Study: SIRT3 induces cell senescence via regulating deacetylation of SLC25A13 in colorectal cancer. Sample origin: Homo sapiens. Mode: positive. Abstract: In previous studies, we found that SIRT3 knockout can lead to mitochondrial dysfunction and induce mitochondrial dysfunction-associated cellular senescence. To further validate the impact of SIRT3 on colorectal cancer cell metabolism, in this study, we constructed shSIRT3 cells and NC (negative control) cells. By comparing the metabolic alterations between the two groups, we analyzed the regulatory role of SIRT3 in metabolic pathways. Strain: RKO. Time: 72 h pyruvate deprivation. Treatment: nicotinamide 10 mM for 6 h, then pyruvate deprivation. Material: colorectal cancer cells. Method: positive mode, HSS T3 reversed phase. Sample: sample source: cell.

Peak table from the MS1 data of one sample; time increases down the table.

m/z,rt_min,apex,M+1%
200.1749,1.42,1.9e6,-
205.0810,1.42,1.7e6,-
98.0601,1.42,1.4e6,-
174.0754,1.42,1.3e6,-
260.1956,1.42,1.3e6,-
304.0990,1.42,6.4e5,-
152.0697,1.42,5.2e5,-
148.0419,1.42,3.3e5,-
170.0319,1.44,4.9e6,-
267.0574,1.44,4.8e6,-
132.0697,1.44,3.5e6,-
282.1180,1.44,3.5e6,-
348.0682,1.44,3.3e6,-
104.0706,1.44,3.2e6,-
184.0572,1.44,2.9e6,-
141.0652,1.44,2.9e6,-
160.0338,1.44,2.9e6,-
346.0391,1.44,2.8e6,-
302.0362,1.44,2.6e6,-
217.0673,1.44,2.6e6,-
150.0769,1.44,2.6e6,-
257.0731,1.44,2.4e6,-
128.0702,1.44,2.3e6,-
222.0339,1.44,2.2e6,-
112.0504,1.44,2.0e6,-
132.0263,1.44,1.7e6,-
153.1017,1.44,1.6e6,-
369.0052,1.44,1.5e6,-
114.0548,1.44,1.5e6,-
206.0390,1.44,1.4e6,-
245.0755,1.44,1.2e6,-
234.9967,1.44,1.2e6,-
146.0805,1.44,1.0e6,-
160.0597,1.44,9.3e5,-
370.0501,1.44,8.4e5,-
146.0917,1.44,8.1e5,-
335.0932,1.44,7.9e5,-
109.0759,1.44,7.6e5,-
118.0496,1.44,6.9e5,-
214.0675,1.44,6.3e5,-
142.0493,1.44,5.4e5,-
731.9891,1.45,2.2e6,-
189.1227,1.45,1.1e6,-
158.1168,1.45,9.3e5,-
789.9481,1.45,9.0e5,-
139.0860,1.45,6.0e5,-
170.0416,1.47,5.3e6,-
101.0032,1.47,4.6e6,-
157.0101,1.47,2.1e6,-
178.9919,1.47,1.9e6,-
146.1646,1.47,1.7e6,-
200.9738,1.47,1.1e6,-
191.1243,1.47,1.0e6,-
155.0809,1.47,9.8e5,-
90.9768,1.47,7.4e5,-
158.9635,1.47,6.3e5,-
150.9317,1.47,3.7e5,-
206.8930,1.48,4.3e6,-
222.8876,1.48,4.2e6,-
198.8613,1.48,3.3e6,-
372.7362,1.48,3.0e6,-
430.6947,1.48,2.6e6,-
316.7749,1.48,2.5e6,-
216.9218,1.48,2.4e6,-
223.0332,1.48,2.3e6,-
208.8900,1.48,2.1e6,-
272.7934,1.48,2.0e6,-
270.7963,1.48,1.5e6,-
201.0514,1.48,1.4e6,-
81.0173,1.48,1.3e6,-
376.7302,1.48,1.1e6,-
324.8066,1.48,1.0e6,-
274.7905,1.48,1.0e6,-
322.8096,1.48,8.3e5,-
142.9000,1.48,7.6e5,-
382.7649,1.48,7.6e5,-
218.9188,1.48,7.5e5,-
328.7546,1.48,7.2e5,-
400.7565,1.48,6.9e5,-
215.1381,1.48,5.9e5,-
494.6440,1.48,5.5e5,-
266.8485,1.48,5.4e5,-
798.4122,1.48,4.9e5,-
622.5406,1.48,4.5e5,-
244.8694,1.48,4.3e5,-
470.6950,1.48,4.2e5,-
152.0700,1.48,3.5e5,-
258.8166,1.49,4.6e6,-
140.9029,1.49,4.2e6,-
196.8643,1.49,3.0e6,-
312.7807,1.49,2.5e6,-
432.6916,1.49,2.4e6,-
374.7332,1.49,2.4e6,-
202.1793,1.49,2.0e6,-
490.6500,1.49,1.6e6,-
126.0545,1.49,1.3e6,-
330.7517,1.49,1.2e6,-
428.6976,1.49,1.2e6,-
98.9188,1.49,1.2e6,-
388.7100,1.49,1.1e6,-
